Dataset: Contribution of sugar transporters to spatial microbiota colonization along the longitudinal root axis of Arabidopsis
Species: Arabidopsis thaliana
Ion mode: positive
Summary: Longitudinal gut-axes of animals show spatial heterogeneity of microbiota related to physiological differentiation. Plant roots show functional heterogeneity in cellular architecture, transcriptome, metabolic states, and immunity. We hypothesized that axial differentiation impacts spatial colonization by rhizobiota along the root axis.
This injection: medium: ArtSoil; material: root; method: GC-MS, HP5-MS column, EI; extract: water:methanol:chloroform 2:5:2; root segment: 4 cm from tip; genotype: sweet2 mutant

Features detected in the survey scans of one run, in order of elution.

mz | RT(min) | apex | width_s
364.2 | 14.62 | 8.9e3 | 2
142.0 | 14.62 | 1.4e3 | 3
232.0 | 14.62 | 1.3e3 | 2
390.1 | 14.62 | 1.2e3 | 2
264.1 | 14.62 | 1.5e3 | 2
428.2 | 14.64 | 3.9e3 | 2
429.1 | 14.64 | 1.9e3 | 2
518.3 | 14.64 | 6.5e3 | 2
519.3 | 14.64 | 3.9e3 | 2
503.2 | 14.64 | 1.4e3 | 2
430.1 | 14.64 | 1.2e3 | 2
403.1 | 14.65 | 1.6e3 | 2
319.1 | 14.65 | 7.1e3 | 2
160.0 | 14.65 | 2.9e3 | 2
320.1 | 14.65 | 2.6e3 | 2
299.1 | 14.65 | 1.3e3 | 2
303.0 | 14.68 | 1.2e3 | 2
192.0 | 14.68 | 2.3e3 | 2
257.0 | 14.69 | 1.1e3 | 2
295.1 | 14.70 | 1.7e3 | 2
146.1 | 14.70 | 2.3e3 | 3
71.1 | 14.74 | 3.8e3 | 3
197.0 | 14.74 | 1.1e3 | 2
61.0 | 14.75 | 3.4e3 | 2
184.0 | 14.75 | 1.6e3 | 2
199.0 | 14.75 | 1.4e3 | 2
174.0 | 14.75 | 8.3e3 | 2
331.1 | 14.75 | 7.9e3 | 2
113.1 | 14.75 | 7.1e3 | 2
169.0 | 14.75 | 6.8e3 | 2
228.1 | 14.75 | 6.5e3 | 2
88.1 | 14.75 | 5.7e3 | 2
214.0 | 14.75 | 5.7e3 | 2
240.1 | 14.75 | 5.3e3 | 2
99.0 | 14.75 | 5.2e3 | 2
334.1 | 14.75 | 5.1e3 | 2
261.1 | 14.75 | 5.0e3 | 2
87.0 | 14.75 | 5.0e3 | 2
151.0 | 14.75 | 4.9e3 | 2
126.0 | 14.75 | 4.7e3 | 3
86.0 | 14.75 | 4.7e3 | 2
290.1 | 14.75 | 4.5e3 | 2
84.0 | 14.75 | 4.4e3 | 3
85.0 | 14.75 | 4.4e3 | 3
317.1 | 14.75 | 4.3e3 | 2
303.1 | 14.75 | 4.2e3 | 2
359.2 | 14.75 | 4.2e3 | 2
155.0 | 14.75 | 4.0e3 | 2
97.0 | 14.75 | 3.6e3 | 2
271.1 | 14.75 | 3.4e3 | 2
393.1 | 14.75 | 3.1e3 | 2
112.0 | 14.75 | 3.0e3 | 2
266.1 | 14.75 | 2.8e3 | 2
152.0 | 14.75 | 2.8e3 | 2
254.0 | 14.75 | 2.8e3 | 2
272.1 | 14.75 | 2.5e3 | 2
180.0 | 14.75 | 2.4e3 | 2
434.2 | 14.75 | 2.3e3 | 2
420.2 | 14.75 | 2.3e3 | 2
68.0 | 14.75 | 2.2e3 | 2
288.1 | 14.75 | 2.1e3 | 2
98.0 | 14.75 | 2.1e3 | 2
182.0 | 14.75 | 1.9e3 | 2
237.0 | 14.75 | 1.9e3 | 2
314.1 | 14.75 | 1.8e3 | 2
363.1 | 14.75 | 1.6e3 | 2
110.0 | 14.75 | 1.6e3 | 2
351.1 | 14.75 | 1.5e3 | 2
381.1 | 14.75 | 1.5e3 | 2
255.0 | 14.75 | 1.5e3 | 2
421.2 | 14.75 | 1.5e3 | 2
295.0 | 14.75 | 1.5e3 | 2
284.1 | 14.75 | 1.5e3 | 2
227.0 | 14.75 | 1.4e3 | 2
409.2 | 14.75 | 1.4e3 | 2
273.1 | 14.75 | 1.3e3 | 2
268.1 | 14.75 | 9.0e3 | 2
265.1 | 14.75 | 8.9e3 | 2
270.1 | 14.75 | 8.8e3 | 2
333.1 | 14.75 | 8.6e3 | 2
358.1 | 14.75 | 8.3e3 | 2
345.1 | 14.75 | 7.8e3 | 2
390.2 | 14.75 | 7.7e3 | 2
260.1 | 14.75 | 7.5e3 | 2
304.1 | 14.75 | 6.7e3 | 2
259.1 | 14.75 | 6.4e3 | 2
242.1 | 14.75 | 6.2e3 | 2
144.0 | 14.75 | 6.0e3 | 2
82.0 | 14.75 | 5.9e3 | 2
330.1 | 14.75 | 5.9e3 | 2
448.2 | 14.75 | 5.6e3 | 2
188.1 | 14.75 | 5.6e3 | 2
187.0 | 14.75 | 5.5e3 | 2
200.0 | 14.75 | 5.2e3 | 2
336.1 | 14.75 | 5.2e3 | 2
141.0 | 14.75 | 5.1e3 | 2
67.0 | 14.75 | 4.5e3 | 2
168.1 | 14.75 | 4.4e3 | 2
389.2 | 14.75 | 4.4e3 | 2
248.1 | 14.75 | 4.4e3 | 2
